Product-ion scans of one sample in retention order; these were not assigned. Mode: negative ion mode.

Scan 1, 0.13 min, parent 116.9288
strong (>30%): 116.927

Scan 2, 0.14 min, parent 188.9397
strong (>30%): 126.906

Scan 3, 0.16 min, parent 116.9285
strong (>30%): 116.929

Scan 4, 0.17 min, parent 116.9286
strong (>30%): 116.928

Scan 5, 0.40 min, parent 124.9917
strong (>30%): 124.992 106.982

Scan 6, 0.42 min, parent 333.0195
strong (>30%): 124.992

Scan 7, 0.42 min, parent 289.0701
strong (>30%): 124.992

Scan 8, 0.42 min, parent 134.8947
strong (>30%): 134.895

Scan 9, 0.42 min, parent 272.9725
strong (>30%): 124.992
medium (5-30%): 126.988

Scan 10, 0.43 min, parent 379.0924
strong (>30%): 124.992 126.905
weak (<5%): 125.996

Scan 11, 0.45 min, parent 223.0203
strong (>30%): 141.017
medium (5-30%): 166.017 126.904

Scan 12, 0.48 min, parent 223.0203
strong (>30%): 141.017
medium (5-30%): 140.875 162.077

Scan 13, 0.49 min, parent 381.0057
strong (>30%): 126.905
weak (<5%): 124.992

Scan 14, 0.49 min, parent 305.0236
strong (>30%): 141.017
medium (5-30%): 126.904 140.872 124.990 189.051

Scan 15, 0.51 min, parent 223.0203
strong (>30%): 141.017

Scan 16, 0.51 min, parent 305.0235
strong (>30%): 141.017 126.905
medium (5-30%): 138.875 206.018 267.074 149.048

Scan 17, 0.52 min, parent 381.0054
strong (>30%): 126.905
weak (<5%): 124.992

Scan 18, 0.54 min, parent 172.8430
strong (>30%): 130.088 128.892 172.844

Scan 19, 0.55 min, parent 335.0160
strong (>30%): 253.093 275.075
medium (5-30%): 126.905 161.044 254.097 101.024 179.055 125.024 136.878 235.082
weak (<5%): 113.022 172.843 277.003 276.075 143.035 212.974 333.032 119.035 104.438

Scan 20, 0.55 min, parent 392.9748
strong (>30%): 141.017
medium (5-30%): 138.875 136.878 311.052 253.093 140.872
weak (<5%): 126.905 313.049

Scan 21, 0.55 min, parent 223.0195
strong (>30%): 141.016
medium (5-30%): 126.904

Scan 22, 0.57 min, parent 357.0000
strong (>30%): 275.074 126.905
medium (5-30%): 253.093 102.956 119.034 243.052 276.072

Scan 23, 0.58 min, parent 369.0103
strong (>30%): 253.089 116.972 311.049 126.905 112.988 124.991

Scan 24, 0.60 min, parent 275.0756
strong (>30%): 275.077 243.047 141.018 131.032 126.905

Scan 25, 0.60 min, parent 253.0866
strong (>30%): 101.024 119.035 161.046 113.025
medium (5-30%): 125.026 102.030

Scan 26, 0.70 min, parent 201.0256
strong (>30%): 157.037

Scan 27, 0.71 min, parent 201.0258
strong (>30%): 158.039

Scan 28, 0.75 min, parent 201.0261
strong (>30%): 157.032

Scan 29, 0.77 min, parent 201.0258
strong (>30%): 157.036

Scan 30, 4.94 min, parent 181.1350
strong (>30%): 100.971

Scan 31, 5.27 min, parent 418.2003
strong (>30%): 418.203 294.909 190.099 163.088 294.898 310.875

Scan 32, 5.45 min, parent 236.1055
strong (>30%): 177.092

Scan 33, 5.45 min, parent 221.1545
strong (>30%): 221.154

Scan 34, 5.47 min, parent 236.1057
strong (>30%): 218.097 150.989

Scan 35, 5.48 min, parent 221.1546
strong (>30%): 221.156
medium (5-30%): 220.145

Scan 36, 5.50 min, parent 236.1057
strong (>30%): 188.942 126.902

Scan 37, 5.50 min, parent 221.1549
strong (>30%): 221.155 156.944

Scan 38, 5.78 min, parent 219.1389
strong (>30%): 219.141

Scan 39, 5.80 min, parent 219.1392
strong (>30%): 219.139

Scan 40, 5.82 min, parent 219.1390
strong (>30%): 219.138
medium (5-30%): 207.879

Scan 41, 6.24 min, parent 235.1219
strong (>30%): 235.120 177.093 218.094

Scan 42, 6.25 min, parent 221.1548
strong (>30%): 221.155 138.911

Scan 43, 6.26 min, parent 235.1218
strong (>30%): 177.094 207.141 218.097 235.124 220.101
medium (5-30%): 216.102

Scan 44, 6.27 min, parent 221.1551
strong (>30%): 221.155

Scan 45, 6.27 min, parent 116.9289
strong (>30%): 116.930

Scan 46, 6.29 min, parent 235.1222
strong (>30%): 177.091 235.123 207.138
medium (5-30%): 176.950

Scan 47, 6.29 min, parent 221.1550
strong (>30%): 221.156
medium (5-30%): 156.946

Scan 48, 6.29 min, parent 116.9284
strong (>30%): 116.929

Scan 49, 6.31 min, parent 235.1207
strong (>30%): 218.096 207.138 177.095 217.110 235.123

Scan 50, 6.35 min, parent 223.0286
strong (>30%): 223.030

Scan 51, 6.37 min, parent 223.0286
strong (>30%): 156.942 223.030

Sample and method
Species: Asparagopsis taxiformis
Instrument: Bruker timsTOF
Preparation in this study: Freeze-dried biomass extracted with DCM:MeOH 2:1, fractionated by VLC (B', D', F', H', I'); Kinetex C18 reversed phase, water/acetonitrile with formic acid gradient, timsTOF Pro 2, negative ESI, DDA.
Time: Fall
Material: gametophyte thalli
Sampling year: 2021
Sample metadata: sample source: sample; chromatography: Reversed phase; Phenomenex Kinetex C18 (50 x 2.1mm,1.7um)
Title: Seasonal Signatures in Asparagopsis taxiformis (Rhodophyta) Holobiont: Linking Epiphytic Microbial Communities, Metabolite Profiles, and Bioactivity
